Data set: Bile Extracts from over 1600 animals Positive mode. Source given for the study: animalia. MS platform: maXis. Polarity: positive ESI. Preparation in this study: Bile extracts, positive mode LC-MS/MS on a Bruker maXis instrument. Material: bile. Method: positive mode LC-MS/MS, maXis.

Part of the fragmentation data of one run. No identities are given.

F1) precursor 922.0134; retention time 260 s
301.144 (53)
337.257 (87)
406.291 (99)
422.226 (48)
462.264 (563)
463.273 (180)
464.269 (85)
480.277 (406)
481.230 (45)
481.283 (192)
482.271 (46)
498.282 (237)
499.297 (78)
516.249 (48)
516.305 (138)
520.273 (49)
554.251 (106)
922.014 (999)

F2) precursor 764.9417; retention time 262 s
126.024 (55)
184.074 (106)
319.217 (46)
337.252 (222)
338.262 (65)
462.269 (999)
463.269 (365)
464.263 (85)
480.277 (494)
481.280 (145)
498.282 (292)
499.289 (103)
516.296 (61)
517.303 (68)
520.266 (177)
521.265 (53)
540.275 (43)
554.242 (58)

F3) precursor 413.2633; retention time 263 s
104.108 (187)
124.997 (104)
166.061 (66)
184.073 (999)
185.067 (74)
185.081 (77)
185.138 (73)
188.988 (88)
189.018 (191)
222.125 (79)
225.169 (119)
228.149 (80)
229.181 (181)
248.132 (73)
270.147 (97)
301.134 (362)
302.143 (100)
413.263 (359)

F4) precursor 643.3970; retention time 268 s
162.113 (999)
163.110 (56)
184.071 (78)
319.231 (49)
337.254 (109)
379.299 (91)
397.305 (63)
415.320 (62)
462.266 (112)
463.275 (64)
500.376 (74)
518.383 (105)
554.236 (87)
591.299 (66)
625.390 (501)
626.396 (146)
627.397 (74)
643.401 (386)

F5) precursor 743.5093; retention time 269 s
104.108 (38)
167.053 (30)
168.064 (28)
184.071 (79)
333.146 (26)
337.243 (26)
350.203 (33)
351.214 (86)
352.218 (40)
353.227 (999)
354.230 (148)
355.228 (31)
413.222 (45)
413.267 (104)
414.257 (45)
462.240 (35)
462.263 (39)
554.245 (29)

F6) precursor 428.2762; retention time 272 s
107.084 (139)
120.078 (78)
143.096 (78)
174.118 (77)
184.070 (152)
186.134 (129)
189.118 (98)
208.111 (77)
213.157 (120)
215.189 (85)
227.181 (120)
235.133 (77)
253.152 (83)
277.113 (81)
355.133 (76)
355.254 (122)
391.221 (85)
428.276 (999)

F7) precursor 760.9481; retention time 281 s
184.077 (30)
339.262 (30)
462.261 (45)
464.283 (999)
465.286 (283)
466.287 (94)
482.296 (143)
483.286 (27)
486.265 (216)
487.270 (64)
488.269 (29)
500.306 (43)
504.275 (236)
505.284 (113)
522.199 (40)
522.284 (488)
523.286 (165)
524.288 (60)

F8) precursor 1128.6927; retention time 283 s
363.308 (105)
381.312 (570)
382.316 (199)
399.324 (999)
400.327 (248)
417.337 (642)
418.336 (128)
435.341 (100)
453.362 (87)
462.265 (157)
464.282 (882)
465.283 (222)
482.289 (166)
500.307 (98)
557.341 (154)
558.354 (90)
575.363 (174)
593.364 (122)

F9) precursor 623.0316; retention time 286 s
184.072 (56)
287.947 (76)
289.942 (118)
290.928 (56)
331.953 (173)
351.961 (107)
353.955 (65)
393.970 (266)
413.979 (170)
415.971 (149)
455.985 (242)
457.987 (68)
475.993 (253)
477.988 (416)
540.007 (999)
541.009 (126)
558.016 (326)
623.032 (918)

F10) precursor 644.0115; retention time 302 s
145.097 (69)
155.035 (243)
159.117 (37)
173.041 (64)
184.075 (187)
213.160 (37)
215.175 (46)
253.193 (52)
254.197 (44)
255.209 (46)
273.225 (39)
363.302 (83)
364.304 (44)
381.315 (999)
382.315 (253)
399.323 (309)
400.331 (120)
417.337 (84)

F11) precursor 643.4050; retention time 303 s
155.032 (197)
159.119 (68)
184.076 (141)
199.146 (76)
213.166 (78)
215.184 (62)
253.198 (72)
255.204 (89)
281.222 (53)
299.236 (63)
325.253 (76)
363.301 (122)
381.312 (999)
382.316 (239)
383.322 (77)
399.323 (344)
400.328 (84)
417.335 (86)

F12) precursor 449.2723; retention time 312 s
95.083 (51)
121.100 (60)
141.124 (50)
145.104 (87)
147.093 (68)
153.040 (999)
154.028 (120)
154.049 (61)
159.114 (54)
161.129 (55)
199.146 (63)
213.161 (125)
241.193 (53)
254.206 (62)
255.209 (52)
367.299 (80)
413.302 (294)
414.315 (58)

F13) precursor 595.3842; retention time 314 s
104.101 (166)
141.017 (258)
148.004 (114)
155.038 (117)
159.109 (169)
175.147 (120)
184.073 (362)
201.170 (126)
227.181 (96)
254.198 (121)
365.252 (122)
365.319 (999)
366.330 (213)
367.307 (149)
383.336 (286)
413.207 (97)
417.332 (268)
555.269 (124)

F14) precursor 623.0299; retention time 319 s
184.071 (50)
269.940 (59)
287.941 (51)
289.941 (72)
290.929 (48)
331.953 (105)
351.962 (79)
393.976 (174)
413.974 (136)
415.969 (126)
455.987 (150)
457.989 (45)
475.993 (224)
477.990 (406)
540.006 (900)
541.005 (134)
558.018 (305)
623.032 (999)

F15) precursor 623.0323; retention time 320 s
184.074 (60)
289.945 (74)
331.952 (74)
333.948 (51)
351.958 (109)
393.971 (239)
413.976 (171)
415.969 (156)
455.990 (193)
457.978 (53)
475.993 (180)
477.984 (419)
478.985 (77)
540.007 (989)
541.009 (151)
557.940 (53)
558.015 (318)
623.032 (999)

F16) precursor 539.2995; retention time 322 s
104.108 (188)
105.114 (34)
125.003 (53)
148.002 (76)
184.033 (43)
184.073 (999)
185.073 (44)
203.148 (28)
215.183 (30)
379.295 (41)
423.310 (41)
441.333 (229)
442.341 (99)
459.340 (48)
484.247 (37)
504.316 (30)
506.333 (35)
520.335 (34)

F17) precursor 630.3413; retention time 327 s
119.087 (33)
155.031 (355)
156.040 (37)
159.001 (36)
161.134 (47)
173.043 (34)
175.148 (57)
184.070 (66)
201.165 (34)
215.185 (83)
231.051 (73)
365.325 (45)
383.322 (190)
384.337 (49)
455.319 (34)
627.322 (33)
628.321 (71)
630.340 (999)

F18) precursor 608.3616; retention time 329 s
148.002 (999)
184.074 (386)
199.023 (148)
264.111 (58)
413.266 (66)
429.279 (57)
429.322 (111)
430.332 (79)
554.252 (88)
554.326 (626)
555.331 (193)
556.330 (58)
572.342 (180)
573.344 (92)
590.360 (150)
591.324 (61)
605.366 (85)
606.383 (77)

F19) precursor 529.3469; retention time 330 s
104.113 (45)
126.027 (52)
140.070 (59)
159.130 (45)
166.124 (46)
184.073 (293)
240.073 (47)
243.178 (48)
255.142 (45)
258.084 (49)
301.143 (48)
320.205 (61)
353.281 (45)
413.260 (44)
435.112 (45)
527.243 (60)
527.336 (50)
529.352 (999)

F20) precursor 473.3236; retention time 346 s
96.083 (24)
107.088 (36)
161.132 (39)
184.076 (111)
187.148 (27)
195.101 (27)
253.206 (29)
255.212 (27)
301.145 (55)
313.275 (24)
319.186 (24)
413.266 (116)
455.309 (46)
455.344 (66)
471.216 (27)
471.255 (39)
471.306 (115)
473.320 (999)

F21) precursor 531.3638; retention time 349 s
95.084 (9)
104.107 (13)
145.092 (10)
148.006 (11)
161.137 (9)
184.049 (14)
184.075 (73)
184.132 (11)
240.105 (13)
313.267 (11)
325.273 (15)
385.297 (9)
471.243 (58)
472.254 (16)
473.246 (12)
495.262 (10)
529.350 (106)
531.366 (999)

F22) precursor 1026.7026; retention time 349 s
104.106 (28)
146.982 (45)
184.072 (70)
313.275 (46)
459.249 (264)
460.252 (74)
518.320 (999)
519.324 (230)
520.326 (75)

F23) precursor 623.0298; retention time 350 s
184.073 (146)
269.935 (69)
287.945 (81)
331.949 (91)
351.958 (109)
393.970 (278)
395.962 (64)
413.976 (130)
415.970 (145)
455.986 (242)
457.985 (70)
475.993 (218)
477.990 (409)
539.918 (97)
540.006 (999)
541.008 (143)
558.013 (373)
623.034 (971)

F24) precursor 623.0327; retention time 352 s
184.073 (107)
287.945 (67)
289.942 (64)
290.929 (57)
291.940 (68)
331.955 (130)
351.955 (134)
393.972 (190)
413.973 (92)
415.968 (176)
455.986 (197)
475.992 (190)
477.985 (432)
478.978 (85)
540.006 (999)
541.006 (116)
558.011 (339)
623.031 (960)

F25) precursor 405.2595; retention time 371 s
99.049 (12)
104.103 (11)
107.996 (13)
109.061 (15)
142.062 (12)
149.032 (14)
184.069 (111)
216.152 (11)
254.224 (11)
263.187 (12)
264.268 (15)
267.169 (12)
290.211 (11)
293.142 (52)
294.268 (11)
337.248 (13)
369.286 (14)
405.258 (999)

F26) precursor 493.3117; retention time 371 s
104.107 (121)
125.001 (85)
149.131 (20)
155.066 (22)
184.072 (999)
243.123 (29)
493.312 (945)

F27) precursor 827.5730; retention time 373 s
184.074 (157)
189.015 (35)
301.140 (78)
413.174 (34)
413.265 (999)
414.178 (24)
414.268 (239)
415.262 (46)
415.311 (83)
416.315 (29)
462.262 (38)

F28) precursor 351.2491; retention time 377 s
95.074 (41)
149.012 (43)
184.071 (204)
184.111 (49)
205.045 (40)
209.132 (62)
219.127 (38)
297.185 (37)
351.247 (999)

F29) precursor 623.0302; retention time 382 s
184.074 (176)
289.947 (79)
331.954 (141)
351.957 (87)
353.957 (80)
393.969 (189)
413.974 (133)
415.973 (182)
455.986 (181)
457.985 (75)
475.992 (204)
477.990 (446)
478.980 (73)
540.008 (999)
541.009 (118)
558.020 (305)
559.020 (69)
623.033 (917)

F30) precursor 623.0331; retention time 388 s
184.073 (473)
289.945 (63)
292.922 (64)
329.959 (96)
331.954 (137)
352.949 (70)
393.969 (316)
411.980 (70)
413.974 (149)
415.971 (177)
455.987 (211)
457.983 (79)
475.990 (258)
477.986 (368)
540.008 (999)
541.016 (76)
558.018 (271)
623.032 (944)

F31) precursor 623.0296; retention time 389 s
184.073 (299)
245.931 (62)
247.930 (58)
331.944 (118)
351.956 (93)
353.954 (83)
393.975 (234)
413.976 (162)
414.961 (73)
415.975 (169)
455.986 (207)
457.980 (80)
475.991 (250)
477.983 (304)
540.007 (999)
541.010 (159)
558.019 (373)
623.034 (867)

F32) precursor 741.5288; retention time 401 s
124.998 (20)
184.073 (301)
189.010 (27)
301.141 (171)
302.145 (37)
351.250 (228)
352.250 (42)
413.141 (24)
413.264 (999)
414.267 (229)
415.270 (41)

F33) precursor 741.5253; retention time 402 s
124.998 (32)
146.983 (35)
184.073 (682)
185.074 (80)
301.077 (32)
301.137 (156)
341.304 (25)
349.236 (46)
349.271 (33)
351.246 (144)
352.247 (66)
353.248 (35)
353.279 (32)
413.261 (999)
414.270 (283)
415.269 (47)
443.254 (26)
561.332 (25)

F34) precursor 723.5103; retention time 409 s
184.073 (905)
185.074 (98)
301.137 (175)
302.137 (50)
302.169 (46)
331.220 (71)
333.169 (71)
333.236 (966)
334.242 (253)
337.108 (42)
413.134 (54)
413.266 (999)
414.183 (42)
414.221 (47)
414.262 (249)
415.274 (133)
425.202 (47)
431.280 (46)

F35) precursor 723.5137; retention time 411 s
184.071 (418)
185.075 (72)
189.013 (38)
301.138 (92)
302.143 (48)
331.232 (63)
333.114 (37)
333.240 (544)
334.236 (147)
335.238 (37)
413.264 (999)
414.264 (260)
415.217 (50)
415.261 (56)
462.261 (38)
543.496 (35)
666.495 (36)
721.499 (47)

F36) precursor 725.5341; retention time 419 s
184.034 (41)
184.071 (495)
185.079 (46)
301.102 (54)
301.141 (231)
302.143 (40)
331.215 (84)
332.224 (48)
333.236 (39)
335.254 (484)
336.268 (82)
341.306 (40)
413.266 (999)
414.199 (55)
414.266 (223)
415.243 (46)
415.273 (40)
542.480 (56)

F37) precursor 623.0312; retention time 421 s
184.073 (173)
289.941 (90)
329.959 (65)
331.957 (145)
349.964 (69)
351.960 (91)
393.970 (340)
395.964 (85)
413.975 (131)
415.973 (201)
455.982 (181)
457.982 (119)
475.992 (305)
477.990 (392)
540.008 (999)
541.011 (144)
558.019 (348)
623.037 (939)

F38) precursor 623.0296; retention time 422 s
184.078 (166)
287.946 (73)
289.945 (66)
331.955 (120)
335.259 (63)
351.959 (131)
393.969 (164)
413.980 (158)
415.971 (127)
455.991 (147)
457.986 (97)
475.991 (180)
477.990 (344)
478.979 (78)
540.009 (999)
540.996 (72)
558.013 (300)
623.032 (820)

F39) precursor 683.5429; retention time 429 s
97.101 (40)
104.097 (46)
104.111 (42)
184.074 (999)
185.067 (51)
186.067 (36)
300.181 (37)
335.263 (43)
351.236 (51)
353.198 (51)
353.264 (792)
354.220 (36)
354.271 (229)
355.268 (45)
413.267 (64)
461.253 (36)
647.407 (44)
680.600 (38)

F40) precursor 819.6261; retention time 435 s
184.073 (999)
185.076 (61)
421.304 (366)
422.308 (123)
439.315 (183)
440.319 (51)
462.337 (30)
463.344 (20)

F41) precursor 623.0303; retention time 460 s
184.072 (250)
247.937 (58)
287.949 (72)
331.954 (107)
351.963 (156)
393.969 (176)
395.952 (56)
413.982 (160)
415.975 (101)
455.988 (172)
457.980 (73)
475.994 (182)
477.991 (286)
540.005 (883)
541.008 (133)
558.014 (254)
559.012 (59)
623.033 (999)

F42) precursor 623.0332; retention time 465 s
184.074 (203)
269.932 (93)
289.939 (81)
329.962 (104)
331.954 (146)
351.955 (149)
393.975 (231)
413.972 (220)
415.976 (148)
455.992 (255)
457.987 (82)
475.996 (284)
477.985 (475)
540.006 (999)
541.007 (129)
558.014 (298)
559.015 (88)
623.028 (957)

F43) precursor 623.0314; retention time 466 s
125.990 (60)
184.070 (228)
289.946 (121)
290.925 (73)
331.953 (164)
333.947 (88)
351.959 (112)
352.944 (83)
393.969 (264)
413.974 (170)
415.973 (179)
455.980 (211)
475.996 (224)
477.989 (420)
540.005 (999)
541.008 (171)
558.024 (305)
623.029 (785)

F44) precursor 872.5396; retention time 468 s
104.108 (111)
146.981 (523)
164.990 (71)
184.074 (999)
185.078 (85)
208.068 (62)
599.500 (103)
621.388 (106)
621.483 (581)
622.488 (195)
745.473 (348)
746.467 (165)
804.557 (793)
805.503 (139)
805.564 (273)
806.541 (63)
806.585 (63)
815.461 (61)

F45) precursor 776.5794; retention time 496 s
146.981 (937)
164.994 (53)
184.072 (980)
185.077 (56)
239.234 (20)
263.233 (22)
441.235 (26)
465.235 (79)
575.501 (448)
576.505 (43)
597.484 (999)
598.489 (140)
721.478 (690)
722.483 (83)
758.561 (21)

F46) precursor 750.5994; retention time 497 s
95.085 (25)
146.980 (144)
171.007 (28)
184.073 (379)
185.075 (32)
189.014 (52)
301.104 (55)
301.141 (143)
302.143 (42)
360.330 (31)
413.180 (52)
413.265 (999)
414.266 (266)
415.272 (62)
549.455 (39)
549.490 (53)
571.458 (45)
695.466 (78)

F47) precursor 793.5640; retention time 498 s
146.982 (109)
184.073 (999)
185.075 (87)
597.471 (35)
621.483 (24)
651.528 (26)
721.471 (57)
722.481 (25)
735.452 (25)
745.472 (31)
747.491 (24)
758.586 (22)
780.553 (124)
781.553 (40)
782.536 (25)
782.572 (28)
790.614 (26)
791.633 (27)

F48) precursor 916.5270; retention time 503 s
146.981 (676)
184.072 (329)
305.984 (62)
500.301 (68)
524.318 (102)
575.502 (149)
597.475 (352)
598.488 (210)
599.519 (68)
721.457 (305)
722.484 (249)
723.494 (176)
780.545 (999)
781.434 (125)
781.485 (98)
781.545 (357)
782.567 (230)
783.567 (70)

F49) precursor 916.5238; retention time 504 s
146.981 (765)
164.998 (73)
184.074 (472)
575.449 (75)
575.499 (208)
577.522 (126)
597.481 (646)
598.477 (214)
599.528 (111)
721.485 (606)
722.475 (203)
723.479 (118)
780.553 (999)
781.468 (89)
781.556 (476)
782.562 (271)
783.558 (113)
848.539 (75)

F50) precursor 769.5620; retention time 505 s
146.983 (59)
184.073 (999)
185.073 (43)
341.302 (38)
342.308 (21)
575.477 (20)
597.473 (49)
627.537 (140)
628.466 (20)
628.540 (78)
629.527 (33)
721.480 (58)
722.446 (30)
722.493 (31)
758.563 (101)
759.560 (31)

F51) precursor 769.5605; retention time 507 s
146.981 (127)
184.073 (999)
185.072 (41)
196.072 (28)
341.272 (28)
341.302 (77)
342.300 (20)
576.498 (22)
597.490 (42)
598.501 (33)
627.534 (200)
628.532 (86)
629.546 (29)
721.482 (65)
722.477 (26)
758.560 (91)
759.571 (35)
760.591 (22)

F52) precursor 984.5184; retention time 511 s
146.981 (455)
184.072 (234)
575.496 (87)
597.485 (246)
598.479 (87)
599.500 (112)
721.475 (465)
722.498 (258)
723.467 (150)
780.420 (128)
780.485 (514)
780.551 (999)
781.556 (651)
782.508 (134)
782.564 (335)
783.550 (110)
807.583 (99)
848.533 (155)

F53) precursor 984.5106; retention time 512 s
146.982 (254)
184.072 (240)
577.498 (68)
597.463 (120)
597.493 (214)
598.484 (107)
599.494 (78)
721.479 (479)
722.475 (77)
723.458 (97)
723.498 (122)
780.555 (999)
781.544 (453)
782.488 (81)
782.562 (317)
783.577 (98)
806.559 (75)
806.603 (88)

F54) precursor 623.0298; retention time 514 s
167.991 (73)
204.957 (105)
291.940 (83)
331.952 (91)
353.956 (140)
393.977 (295)
413.979 (170)
415.968 (102)
455.982 (148)
475.955 (85)
475.998 (280)
477.984 (394)
540.008 (898)
540.998 (147)
558.004 (222)
558.031 (261)
559.018 (95)
623.033 (999)

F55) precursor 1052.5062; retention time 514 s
146.980 (194)
184.069 (246)
200.955 (76)
597.491 (218)
598.484 (85)
721.481 (522)
722.458 (145)
722.497 (150)
723.509 (124)
780.558 (999)
781.460 (111)
781.549 (402)
782.521 (213)
782.563 (279)
783.571 (229)
806.579 (95)
848.451 (82)
850.538 (87)

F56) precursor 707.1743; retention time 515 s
149.998 (34)
167.136 (31)
184.073 (184)
200.952 (32)
216.912 (29)
225.123 (29)
243.941 (42)
333.228 (29)
357.201 (34)
366.450 (31)
405.237 (29)
673.514 (37)
675.479 (31)
703.454 (52)
704.553 (35)
707.174 (999)

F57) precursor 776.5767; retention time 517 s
123.117 (25)
146.981 (999)
164.993 (59)
184.073 (622)
185.073 (36)
239.238 (23)
441.238 (33)
465.236 (67)
575.400 (32)
575.501 (441)
576.513 (33)
597.296 (20)
597.332 (29)
597.483 (823)
598.483 (91)
721.478 (551)
722.483 (64)
774.559 (22)

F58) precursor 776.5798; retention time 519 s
146.981 (999)
164.993 (51)
184.072 (606)
185.076 (54)
239.240 (23)
263.237 (35)
441.237 (27)
465.234 (58)
575.504 (407)
576.510 (41)
597.355 (32)
597.484 (783)
598.481 (88)
721.355 (35)
721.476 (437)
722.477 (63)

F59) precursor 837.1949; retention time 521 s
146.976 (205)
184.072 (999)
357.064 (85)
413.263 (86)
768.548 (256)
769.549 (124)
770.560 (84)
778.614 (109)
780.547 (330)
781.520 (159)
781.563 (225)
782.535 (131)
833.599 (89)
834.552 (147)
835.538 (100)
835.575 (117)
835.619 (97)
837.194 (611)

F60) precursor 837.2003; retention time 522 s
146.980 (585)
167.054 (79)
184.072 (999)
226.949 (102)
299.064 (91)
300.060 (76)
355.067 (77)
597.482 (142)
615.506 (76)
652.616 (96)
654.603 (92)
721.470 (116)
768.535 (126)
769.530 (89)
778.596 (144)
780.565 (255)
835.666 (76)
837.193 (462)

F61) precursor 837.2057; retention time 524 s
146.980 (213)
184.073 (999)
239.100 (117)
299.067 (93)
357.067 (89)
709.487 (107)
721.487 (96)
768.477 (95)
768.553 (297)
769.547 (147)
776.617 (83)
780.555 (387)
781.539 (124)
782.573 (134)
834.562 (134)
834.616 (112)
835.566 (83)
835.671 (158)

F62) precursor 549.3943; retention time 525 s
95.087 (57)
225.115 (44)
294.832 (44)
298.352 (77)
301.153 (49)
306.769 (49)
413.260 (60)
414.275 (102)
437.255 (48)
547.387 (65)
547.447 (70)
549.392 (999)

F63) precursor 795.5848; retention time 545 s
146.981 (66)
184.072 (350)
185.078 (21)
301.138 (122)
413.264 (999)
414.267 (291)
415.271 (31)
542.249 (103)
543.261 (33)

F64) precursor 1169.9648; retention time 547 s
146.986 (60)
184.074 (69)
226.952 (75)
405.245 (136)
405.309 (999)
406.315 (230)
407.305 (61)
423.280 (51)
423.325 (222)
424.342 (44)
446.345 (90)
768.536 (68)
780.546 (88)
781.562 (93)
787.623 (56)
796.484 (42)
806.568 (70)
807.592 (61)

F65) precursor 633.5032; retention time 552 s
158.966 (346)
200.952 (67)
226.953 (663)
313.278 (63)
319.192 (83)
321.245 (91)
323.235 (48)
343.217 (78)
347.232 (61)
349.159 (66)
349.215 (107)
349.240 (124)
353.260 (48)
364.883 (52)
377.265 (115)
413.263 (77)
631.480 (331)
633.512 (999)

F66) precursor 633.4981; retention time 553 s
158.959 (203)
226.948 (345)
249.153 (55)
293.220 (42)
301.214 (47)
321.233 (73)
349.211 (146)
349.239 (170)
350.235 (75)
377.273 (46)
413.260 (58)
465.167 (44)
585.512 (48)
630.455 (50)
630.511 (60)
631.419 (110)
631.491 (728)
633.497 (999)

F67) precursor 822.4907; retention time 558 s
135.008 (81)
146.979 (210)
184.071 (347)
200.946 (103)
216.912 (132)
218.908 (117)
226.956 (295)
526.258 (166)
540.205 (114)
540.235 (173)
542.250 (352)
640.593 (92)
641.525 (77)
753.454 (67)
759.487 (70)
764.594 (138)
819.573 (85)
822.503 (999)

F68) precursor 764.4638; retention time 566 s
146.981 (136)
158.964 (660)
184.072 (999)
185.073 (148)
186.063 (40)
200.949 (66)
216.924 (117)
218.915 (96)
226.953 (559)
270.963 (42)
560.493 (317)
561.507 (118)
562.495 (43)
585.469 (73)
603.520 (42)
709.462 (61)
760.583 (39)
761.568 (44)

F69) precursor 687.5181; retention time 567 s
123.107 (15)
158.969 (21)
200.948 (18)
216.919 (23)
226.956 (22)
280.995 (21)
297.155 (17)
301.214 (22)
319.226 (63)
560.505 (89)
561.499 (46)
562.509 (20)
631.451 (17)
684.595 (29)
685.313 (18)
685.443 (77)
685.576 (18)
687.515 (999)

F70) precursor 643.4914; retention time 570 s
134.011 (12)
200.957 (25)
214.024 (9)
216.926 (10)
226.944 (10)
264.269 (42)
279.190 (11)
299.199 (11)
325.219 (13)
327.219 (10)
351.232 (13)
410.290 (10)
507.377 (10)
532.373 (11)
610.568 (10)
610.931 (10)
643.492 (999)

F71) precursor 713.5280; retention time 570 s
114.061 (24)
158.965 (27)
216.924 (37)
218.914 (34)
226.954 (35)
297.087 (25)
297.184 (41)
325.208 (29)
455.320 (24)
560.482 (25)
561.520 (32)
711.477 (22)
711.542 (27)
713.529 (999)

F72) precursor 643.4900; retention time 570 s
135.004 (14)
200.951 (20)
226.937 (8)
226.955 (10)
231.147 (9)
244.966 (8)
264.263 (25)
297.190 (13)
313.978 (8)
351.255 (9)
393.293 (8)
409.301 (8)
438.926 (9)
531.377 (11)
560.456 (12)
560.509 (13)
579.422 (8)
643.491 (999)

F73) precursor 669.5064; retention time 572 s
134.999 (26)
158.964 (48)
193.150 (13)
200.954 (85)
226.898 (17)
226.949 (80)
244.985 (16)
270.983 (32)
311.240 (15)
311.287 (78)
312.280 (26)
336.931 (20)
386.298 (13)
390.178 (12)
394.885 (12)
666.529 (12)
667.573 (13)
669.504 (999)

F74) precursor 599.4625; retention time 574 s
120.985 (13)
135.003 (17)
158.965 (74)
190.922 (10)
192.922 (13)
200.953 (175)
201.953 (15)
216.929 (18)
226.948 (62)
270.961 (13)
283.267 (15)
311.304 (11)
312.323 (24)
394.215 (11)
487.329 (27)
488.325 (13)
596.591 (16)
599.463 (999)
